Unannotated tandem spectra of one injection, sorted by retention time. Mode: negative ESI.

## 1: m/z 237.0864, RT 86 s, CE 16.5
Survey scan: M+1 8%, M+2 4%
m/z | 237.0860 | 235.0652 | 194.0618 | 193.0187 | 191.9939 | 178.0409 | 158.9084 | 136.0043 | 106.9783
norm. int. | 100 | 1 | 1 | 1 | 1 | 1 | 1 | 1 | 3

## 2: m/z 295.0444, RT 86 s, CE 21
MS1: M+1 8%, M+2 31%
m/z | 239.0831 | 238.0883 | 237.0862
norm. int. | 7 | 14 | 100

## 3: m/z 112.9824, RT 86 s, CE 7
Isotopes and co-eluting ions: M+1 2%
m/z | 112.9815
norm. int. | 100

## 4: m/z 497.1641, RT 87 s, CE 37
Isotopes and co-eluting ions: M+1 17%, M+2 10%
m/z | 301.0304 | 238.0894 | 237.0858
norm. int. | 5 | 10 | 100

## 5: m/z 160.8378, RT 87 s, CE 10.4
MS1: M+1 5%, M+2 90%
m/z | 160.8368 | 149.0327 | 147.0499 | 142.9446 | 140.9870 | 129.8544 | 120.9423 | 118.0099 | 116.9249 | 106.9763 | 103.0486 | 103.0296
norm. int. | 100 | 31 | 27 | 22 | 37 | 6 | 44 | 62 | 5 | 36 | 32 | 51

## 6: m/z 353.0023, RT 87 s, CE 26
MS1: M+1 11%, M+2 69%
m/z | 318.9942 | 301.0027 | 295.0461 | 278.8959 | 239.0835 | 238.0880 | 237.0857 | 178.8922 | 178.0827 | 176.8923 | 175.0379 | 171.9442 | 150.9969 | 142.0639 | 134.0342 | 116.0377 | 106.9692
norm. int. | 3 | 3 | 6 | 4 | 10 | 14 | 100 | 4 | 3 | 4 | 5 | 8 | 5 | 7 | 8 | 3 | 5

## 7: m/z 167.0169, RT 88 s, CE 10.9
m/z | 167.0164 | 150.9602 | 142.9869 | 135.9086 | 134.8616 | 132.8610 | 128.9928 | 126.8761 | 126.0993 | 125.0743 | 125.0104 | 124.9424 | 124.0116 | 123.9196
norm. int. | 58 | 11 | 26 | 53 | 39 | 28 | 60 | 59 | 46 | 18 | 82 | 22 | 13 | 100

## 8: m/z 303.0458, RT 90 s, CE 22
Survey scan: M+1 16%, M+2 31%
m/z | 268.0761 | 246.0909 | 246.0693 | 245.0889 | 244.9722 | 239.0320 | 238.0838 | 237.0911 | 237.0641 | 228.9720 | 222.9870 | 214.9238 | 214.8877 | 208.9193 | 207.0739 | 204.0834 | 203.0762 | 203.0437 | 202.0990 | 201.0967 | 201.0661 | 178.9900 | 171.0809 | 159.0885 | 142.0640 | 140.9217 | 140.9044 | 131.0613 | 130.0627 | 130.0292 | 128.8892 | 124.0019 | 117.0407 | 116.0464 | 116.0298 | 112.9822
norm. int. | 5 | 8 | 8 | 100 | 3 | 6 | 5 | 16 | 6 | 5 | 4 | 7 | 3 | 4 | 6 | 3 | 80 | 10 | 3 | 16 | 4 | 3 | 4 | 4 | 3 | 5 | 4 | 3 | 5 | 6 | 5 | 3 | 6 | 40 | 29 | 9

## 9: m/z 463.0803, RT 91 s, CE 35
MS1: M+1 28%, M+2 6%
m/z | 388.1093 | 302.0308 | 301.9762 | 301.0279 | 300.9868 | 300.0212 | 272.0266 | 271.0200 | 256.0308 | 255.0217 | 255.0003 | 245.0895 | 243.0223 | 237.0834 | 237.0588 | 226.0233 | 216.0326 | 203.0782 | 192.0059 | 153.0165 | 150.9992 | 145.0554
norm. int. | 4 | 7 | 4 | 47 | 7 | 100 | 8 | 30 | 4 | 10 | 3 | 4 | 5 | 5 | 5 | 4 | 4 | 4 | 5 | 4 | 11 | 4

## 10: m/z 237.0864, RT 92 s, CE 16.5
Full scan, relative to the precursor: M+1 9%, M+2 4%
m/z | 237.0856 | 193.0574 | 181.0551 | 165.8969 | 163.0345 | 145.0595 | 144.9421 | 136.0489 | 135.0540 | 118.9897 | 114.0482 | 108.9740 | 106.9768
norm. int. | 100 | 2 | 2 | 1 | 1 | 1 | 2 | 1 | 2 | 2 | 2 | 1 | 3

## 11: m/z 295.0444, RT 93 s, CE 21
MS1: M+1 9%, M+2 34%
m/z | 239.0806 | 238.0889 | 237.0859
norm. int. | 8 | 13 | 100

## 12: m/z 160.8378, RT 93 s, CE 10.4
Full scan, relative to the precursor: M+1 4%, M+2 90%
m/z | 160.8380 | 147.0137 | 118.0154 | 103.0528
norm. int. | 100 | 9 | 9 | 26

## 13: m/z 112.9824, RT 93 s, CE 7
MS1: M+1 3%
m/z | 112.9827 | 112.9745
norm. int. | 100 | 86

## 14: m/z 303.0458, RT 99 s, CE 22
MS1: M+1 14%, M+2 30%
m/z | 270.0191 | 268.0670 | 267.0691 | 262.1563 | 249.0441 | 247.0915 | 246.0918 | 245.0875 | 237.0862 | 230.9852 | 220.9995 | 220.9617 | 208.9644 | 205.0486 | 204.0813 | 203.0790 | 201.0998 | 198.8942 | 196.9057 | 193.0352 | 188.8453 | 180.9894 | 172.9900 | 172.9727 | 170.8759 | 159.0905 | 159.0748 | 146.9838 | 142.0637 | 130.0585 | 128.8888 | 128.0116 | 117.0500 | 117.0333 | 116.0480 | 116.0320
norm. int. | 4 | 7 | 7 | 5 | 7 | 6 | 16 | 89 | 9 | 8 | 4 | 4 | 11 | 8 | 19 | 100 | 14 | 9 | 6 | 8 | 9 | 4 | 5 | 9 | 8 | 5 | 12 | 12 | 4 | 10 | 9 | 5 | 6 | 8 | 38 | 53

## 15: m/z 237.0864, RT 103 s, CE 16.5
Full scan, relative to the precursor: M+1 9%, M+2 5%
m/z | 237.0838 | 219.8157 | 218.9802 | 217.0625 | 201.8310 | 199.0166 | 193.0592 | 193.0296 | 191.0221 | 177.7948 | 177.0272 | 172.9748 | 172.9211 | 170.8794 | 116.9286 | 106.9742
norm. int. | 100 | 2 | 3 | 1 | 4 | 2 | 2 | 4 | 3 | 2 | 2 | 3 | 2 | 3 | 2 | 4

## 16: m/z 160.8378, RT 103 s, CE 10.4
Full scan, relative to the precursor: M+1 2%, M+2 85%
m/z | 160.8377 | 119.0299 | 116.9249 | 103.0550
norm. int. | 100 | 6 | 26 | 15

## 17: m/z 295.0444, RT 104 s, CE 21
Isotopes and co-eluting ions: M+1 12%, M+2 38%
m/z | 238.0900 | 238.0587 | 237.0866 | 158.8680
norm. int. | 24 | 6 | 100 | 3

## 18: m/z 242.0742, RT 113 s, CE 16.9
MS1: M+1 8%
m/z | 208.9640 | 208.9370 | 203.0787 | 201.1007 | 186.0558 | 185.1163 | 182.9967 | 170.0347 | 169.0317 | 168.0386 | 166.9929 | 165.0860 | 165.0726 | 164.0746 | 163.0741 | 163.0613 | 159.0921 | 152.9919 | 152.9606 | 148.0503 | 142.9913 | 137.8951 | 133.9171 | 116.8947 | 116.0483 | 116.0345 | 108.9887
norm. int. | 11 | 4 | 42 | 6 | 6 | 3 | 5 | 3 | 8 | 100 | 4 | 4 | 5 | 5 | 11 | 16 | 5 | 9 | 8 | 21 | 6 | 4 | 4 | 3 | 39 | 8 | 8

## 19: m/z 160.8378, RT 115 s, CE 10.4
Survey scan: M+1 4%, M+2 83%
m/z | 160.8377 | 143.8311 | 120.0188 | 115.8843 | 113.0012
norm. int. | 100 | 35 | 21 | 23 | 16

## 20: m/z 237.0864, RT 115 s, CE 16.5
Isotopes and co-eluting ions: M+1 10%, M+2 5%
m/z | 237.0864 | 220.9642 | 220.8348 | 219.8364 | 216.8903 | 207.0750 | 193.0604 | 192.8831 | 178.8985 | 163.0738 | 158.0623 | 156.9785 | 156.9284 | 156.9088 | 144.8583 | 142.1382 | 132.8797 | 125.0003 | 120.8832 | 106.9759
norm. int. | 100 | 6 | 3 | 2 | 2 | 5 | 4 | 3 | 3 | 3 | 1 | 4 | 1 | 2 | 2 | 1 | 4 | 2 | 4 | 8

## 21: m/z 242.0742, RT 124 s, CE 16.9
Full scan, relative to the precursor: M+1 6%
m/z | 242.0721 | 222.9742 | 215.9865 | 203.0785 | 201.0790 | 184.9415 | 183.0894 | 176.8490 | 173.1093 | 171.0026 | 169.0453 | 168.0390 | 165.0905 | 165.0323 | 164.0674 | 163.0672 | 162.8165 | 162.0877 | 159.0829 | 152.9925 | 148.9870 | 148.0479 | 137.0540 | 116.0446 | 116.0202
norm. int. | 30 | 3 | 7 | 18 | 5 | 7 | 6 | 5 | 6 | 7 | 9 | 100 | 4 | 3 | 6 | 7 | 6 | 8 | 5 | 18 | 4 | 23 | 5 | 20 | 6

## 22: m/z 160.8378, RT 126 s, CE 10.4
m/z | 160.8353 | 147.0077 | 141.8623 | 118.0079 | 106.0241
norm. int. | 100 | 14 | 22 | 20 | 11

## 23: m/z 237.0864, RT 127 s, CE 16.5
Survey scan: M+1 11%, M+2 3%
m/z | 237.0857 | 235.1110 | 235.0684 | 219.8415 | 218.9184 | 218.8669 | 211.0310 | 209.0486 | 207.0695 | 203.8248 | 201.8252 | 194.1017 | 193.0641 | 193.0269 | 178.9710 | 164.9384 | 156.9917 | 156.9373 | 155.9855 | 154.9869 | 154.9042 | 149.0322 | 144.8424 | 137.0045 | 109.0208 | 106.9762 | 102.9525
norm. int. | 100 | 1 | 11 | 1 | 2 | 4 | 3 | 5 | 4 | 3 | 5 | 1 | 4 | 7 | 3 | 2 | 1 | 1 | 1 | 4 | 4 | 3 | 2 | 1 | 3 | 3 | 5

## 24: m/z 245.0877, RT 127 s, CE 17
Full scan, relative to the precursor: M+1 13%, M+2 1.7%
m/z | 245.0873 | 216.9086 | 204.0489 | 203.0782 | 202.9112 | 202.1035 | 201.0999 | 199.9756 | 196.9887 | 190.9603 | 188.8539 | 183.0895 | 180.9871 | 179.9930 | 172.9257 | 166.9398 | 165.0779 | 159.0840 | 159.0609 | 156.9873 | 154.9703 | 152.9863 | 146.0608 | 142.0599 | 142.0434 | 136.9359 | 130.9679 | 128.0397 | 122.9340 | 116.0642 | 116.0421 | 112.9697
norm. int. | 39 | 9 | 7 | 100 | 14 | 16 | 11 | 6 | 13 | 10 | 11 | 14 | 15 | 7 | 19 | 16 | 11 | 11 | 24 | 26 | 16 | 24 | 19 | 12 | 17 | 8 | 26 | 18 | 21 | 3 | 71 | 10

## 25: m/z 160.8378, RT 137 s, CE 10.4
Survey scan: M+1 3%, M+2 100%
m/z | 160.8392 | 119.0352 | 118.0302
norm. int. | 100 | 15 | 13

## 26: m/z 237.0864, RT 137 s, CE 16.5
m/z | 237.0840 | 222.8565 | 222.8046 | 219.8415 | 218.9037 | 207.0739 | 203.1441 | 202.8913 | 193.0594 | 192.9871 | 190.8876 | 178.8875 | 177.0194 | 176.8582 | 175.9009 | 174.8912 | 170.8806 | 165.8341 | 159.0225 | 156.9523 | 154.9738 | 141.8662 | 133.0245 | 130.0847 | 125.9364 | 116.0643 | 110.9085 | 106.9800
norm. int. | 100 | 9 | 2 | 3 | 2 | 2 | 2 | 2 | 3 | 7 | 5 | 4 | 2 | 3 | 3 | 6 | 6 | 2 | 2 | 3 | 3 | 4 | 5 | 3 | 3 | 1 | 1 | 5

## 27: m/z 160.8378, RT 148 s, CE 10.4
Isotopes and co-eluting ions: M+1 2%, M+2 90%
m/z | 160.8407 | 144.0498 | 143.8785 | 125.8622 | 118.0145 | 104.9789
norm. int. | 100 | 23 | 29 | 9 | 23 | 8

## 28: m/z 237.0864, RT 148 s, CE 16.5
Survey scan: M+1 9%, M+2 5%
m/z | 237.0831 | 222.8602 | 219.9718 | 216.9737 | 207.0814 | 207.0489 | 203.8251 | 202.9107 | 201.8264 | 201.7868 | 200.9165 | 194.8989 | 193.0544 | 190.0241 | 178.9156 | 178.0865 | 169.9759 | 160.9516 | 158.8908 | 156.9452 | 156.8986 | 154.9772 | 151.8904 | 147.8955 | 146.8643 | 146.8431 | 138.9417 | 137.9188 | 135.9962 | 130.8881 | 115.0275 | 106.9792 | 106.9619 | 103.0833
norm. int. | 100 | 2 | 2 | 4 | 3 | 3 | 5 | 3 | 5 | 1 | 6 | 12 | 2 | 6 | 5 | 1 | 1 | 3 | 2 | 6 | 2 | 4 | 2 | 2 | 8 | 3 | 4 | 3 | 2 | 2 | 2 | 7 | 2 | 3

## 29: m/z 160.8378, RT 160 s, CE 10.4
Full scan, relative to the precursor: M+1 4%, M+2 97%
m/z | 160.8363 | 148.0396 | 143.8584 | 142.9850 | 118.9214 | 118.0193 | 117.9175
norm. int. | 100 | 12 | 11 | 18 | 18 | 14 | 11

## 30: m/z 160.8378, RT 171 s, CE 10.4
m/z | 160.8380 | 143.8501 | 129.8702 | 120.9350 | 116.8953
norm. int. | 100 | 14 | 13 | 32 | 15

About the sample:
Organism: Homo sapiens
Mass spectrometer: Agilent 6550 QTOF
Study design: Case-control metabolomics of follicular fluid from women undergoing IVF, comparing women with unexplained infertility to controls whose male partners had abnormal semen parameters. Samples were analysed by HILIC and reversed-phase LC-MS/MS in positive and negative modes.
Method: RPLC negative mode
Material: follicular fluid
Clinical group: unexplained infertility
This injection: sample source: Follicular fluid; fertility status: UI
Data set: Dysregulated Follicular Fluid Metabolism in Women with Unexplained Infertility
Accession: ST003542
